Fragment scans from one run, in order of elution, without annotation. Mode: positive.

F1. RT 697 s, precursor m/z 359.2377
```
271.110	10
285.076	14
299.101	9
303.094	18
313.120	12
321.185	17
323.169	10
327.067	5
331.157	9
341.152	100
342.170	12
```

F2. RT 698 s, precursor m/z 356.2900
```
103.023	100
104.031	45
105.032	35
119.047	5
175.034	44
176.083	50
177.076	54
222.124	6
266.117	12
266.990	5
268.051	10
268.981	4
300.150	5
310.238	6
320.272	7
321.247	4
338.184	70
339.177	93
```

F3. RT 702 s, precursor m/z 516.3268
```
337.194	5
373.177	24
400.154	4
443.263	29
457.212	5
460.280	5
481.275	7
498.332	20
499.319	100
507.563	8
```

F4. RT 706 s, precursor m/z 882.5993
```
283.008	8
287.021	10
621.450	15
622.531	60
623.416	11
651.294	7
677.652	9
697.312	10
707.269	10
717.119	7
735.362	8
771.314	7
776.491	7
789.339	7
791.499	9
793.322	11
794.490	7
795.489	100
796.626	20
811.267	13
819.344	11
820.538	7
822.786	13
827.567	7
829.505	10
836.514	14
837.410	8
844.583	13
847.409	58
851.052	9
851.733	7
853.440	7
864.393	77
865.435	100
866.129	7
872.906	9
```

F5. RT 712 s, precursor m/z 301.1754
```
173.064	4
227.108	4
231.053	5
241.172	7
243.146	4
245.076	13
255.169	28
257.185	4
259.152	7
265.147	9
269.058	4
273.159	13
282.206	8
283.146	100
284.102	6
301.171	8
```

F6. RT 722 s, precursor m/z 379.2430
```
259.120	7
279.102	100
280.062	4
323.067	4
349.194	9
361.199	31
```

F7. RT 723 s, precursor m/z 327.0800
```
221.165	8
223.056	10
251.011	14
253.139	28
257.106	14
267.104	4
269.142	5
270.079	5
271.092	34
281.107	83
283.113	15
291.178	38
294.225	5
295.188	5
299.161	9
308.179	15
309.161	100
310.171	5
```

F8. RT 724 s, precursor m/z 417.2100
```
119.045	100
120.035	70
121.034	19
126.984	7
133.009	7
278.057	4
279.097	9
295.104	5
296.081	18
297.085	29
371.188	4
399.216	29
400.188	8
400.985	4
```

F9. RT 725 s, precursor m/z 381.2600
```
185.019	52
261.135	5
279.094	19
280.088	32
281.089	12
307.131	10
321.245	10
325.114	13
335.191	22
337.181	6
339.141	5
345.196	18
349.191	12
351.287	4
353.151	7
362.220	9
363.190	100
364.154	17
```

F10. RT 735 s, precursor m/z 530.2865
```
134.973	100
363.196	4
419.176	86
512.287	4
513.243	14
```

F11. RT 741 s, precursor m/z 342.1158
```
91.055	4
97.037	9
98.035	37
116.011	13
127.992	5
133.025	100
150.031	6
151.022	75
174.006	5
178.018	16
193.053	24
202.061	11
219.055	7
235.075	22
237.124	5
248.009	48
249.070	5
265.151	9
266.051	32
281.134	7
285.132	6
295.144	5
296.121	6
323.155	35
324.154	34
325.109	5
```

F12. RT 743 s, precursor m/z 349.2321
```
249.129	64
279.142	100
319.202	6
321.217	7
331.193	17
```

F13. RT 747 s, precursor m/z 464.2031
```
387.253	6
408.148	7
429.301	4
442.741	18
446.284	35
447.195	100
```

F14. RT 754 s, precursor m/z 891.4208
```
507.365	12
609.564	13
617.533	7
629.662	7
631.564	17
649.561	12
705.639	7
706.682	49
724.530	8
725.423	10
729.909	8
737.368	8
754.399	8
755.661	82
756.532	11
762.248	7
791.486	17
797.423	12
800.276	11
801.626	7
802.469	10
806.461	16
811.745	8
815.163	15
816.146	11
828.533	11
831.439	38
845.356	13
847.363	12
855.535	14
856.431	65
861.721	10
863.314	7
864.378	12
873.359	100
874.443	71
```

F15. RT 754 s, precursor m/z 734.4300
```
183.991	100
184.973	12
185.969	5
221.072	10
249.045	6
319.169	39
320.169	30
716.304	8
717.337	9
```

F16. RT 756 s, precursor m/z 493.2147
```
135.033	21
209.090	16
285.089	5
297.135	4
325.152	23
327.178	10
339.299	5
345.185	6
357.167	12
374.978	8
387.238	4
393.237	6
405.170	10
419.185	15
420.337	5
423.313	6
433.242	9
437.266	17
447.303	16
449.269	7
457.297	21
458.294	13
461.279	8
465.342	16
474.430	12
475.301	100
476.205	99
476.985	10
484.588	12
```

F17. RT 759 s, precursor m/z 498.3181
```
102.142	8
169.011	4
228.062	8
272.044	24
273.029	21
313.266	6
333.228	6
339.261	4
357.319	17
363.159	6
378.237	6
397.168	5
398.249	5
405.138	4
413.238	5
421.111	39
422.152	100
424.247	5
435.225	5
442.201	14
452.165	14
453.276	4
461.433	8
462.253	14
463.231	12
468.236	4
480.254	66
481.359	51
489.710	10
```

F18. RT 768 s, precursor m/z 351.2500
```
201.058	5
245.093	4
249.079	8
250.087	13
251.125	10
277.184	14
279.109	4
280.146	9
281.116	14
291.154	26
293.128	5
295.086	16
305.182	31
307.185	7
309.169	6
315.181	7
321.186	7
323.170	11
333.190	100
334.232	10
```

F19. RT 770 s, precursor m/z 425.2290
```
119.036	100
132.974	11
141.021	6
150.997	5
161.054	11
187.046	6
215.032	17
233.063	6
275.101	18
291.118	19
408.306	8
```

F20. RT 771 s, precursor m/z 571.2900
```
135.002	56
136.011	32
136.993	6
148.996	5
159.001	7
160.043	5
173.035	9
174.047	8
175.040	5
265.050	19
266.076	25
267.056	13
283.080	7
284.088	11
285.105	68
286.097	89
287.092	57
325.127	50
326.124	97
327.131	100
328.148	47
329.150	37
458.222	6
459.216	14
477.228	7
541.357	6
553.298	11
554.338	9
```

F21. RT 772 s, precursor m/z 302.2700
```
102.041	100
116.029	14
120.016	40
242.171	10
245.087	6
246.057	11
256.197	4
266.230	5
284.173	26
```

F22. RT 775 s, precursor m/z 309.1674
```
133.090	9
135.052	10
141.006	7
177.090	11
221.088	6
231.152	6
235.235	4
239.173	4
241.134	8
249.087	100
253.120	24
263.282	8
265.152	5
267.128	90
273.185	7
277.130	20
281.242	11
291.174	72
```

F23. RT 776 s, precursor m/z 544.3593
```
184.041	6
285.167	8
403.275	15
471.432	6
484.377	6
496.313	33
501.303	7
508.366	4
509.314	11
514.323	75
522.725	5
526.319	100
527.312	64
528.233	4
535.532	12
```

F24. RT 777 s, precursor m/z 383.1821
```
119.004	100
133.003	12
157.037	9
173.044	9
187.075	7
203.043	9
215.055	30
233.062	25
247.033	4
249.102	5
313.086	9
327.112	11
337.184	5
347.172	36
353.198	5
355.172	6
364.238	6
365.187	54
366.175	5
```

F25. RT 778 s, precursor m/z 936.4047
```
283.203	7
368.214	4
373.214	4
415.822	4
504.253	6
537.355	5
585.243	5
625.232	4
652.203	5
654.713	8
658.314	4
675.670	8
676.628	30
800.428	5
815.715	4
817.386	4
873.477	7
880.522	10
888.003	4
892.341	9
893.453	9
900.593	6
901.421	37
904.669	6
906.593	13
910.372	6
918.411	44
919.572	100
928.274	5
```

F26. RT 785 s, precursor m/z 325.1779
```
135.004	100
173.057	17
191.058	6
265.195	4
269.098	47
279.135	5
281.209	4
283.119	6
293.161	6
297.099	5
307.173	56
```

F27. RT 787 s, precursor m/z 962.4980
```
209.073	5
493.222	80
777.395	100
945.479	29
```

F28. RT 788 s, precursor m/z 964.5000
```
209.088	11
493.263	24
494.240	44
495.332	35
777.560	5
778.439	35
779.429	100
929.590	7
946.699	17
947.626	44
```

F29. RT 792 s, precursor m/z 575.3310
```
299.119	100
301.244	5
321.226	5
333.276	5
515.364	10
529.286	9
531.436	4
539.333	6
540.338	8
545.185	17
557.322	36
558.321	23
566.682	9
```

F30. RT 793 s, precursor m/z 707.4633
```
183.990	25
235.034	6
291.158	4
330.897	4
647.449	90
677.208	16
689.408	8
690.450	100
```

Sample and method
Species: Homo sapiens
Mass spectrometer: LTQ Orbitrap Velos
Preparation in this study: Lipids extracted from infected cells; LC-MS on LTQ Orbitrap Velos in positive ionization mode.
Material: cells
Method: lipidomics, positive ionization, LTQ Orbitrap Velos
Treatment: icSARS-CoV delta ORF6 mutant infection
Strain: 2B4
Time: 60 h post-infection
Dose: MOI 5
Project: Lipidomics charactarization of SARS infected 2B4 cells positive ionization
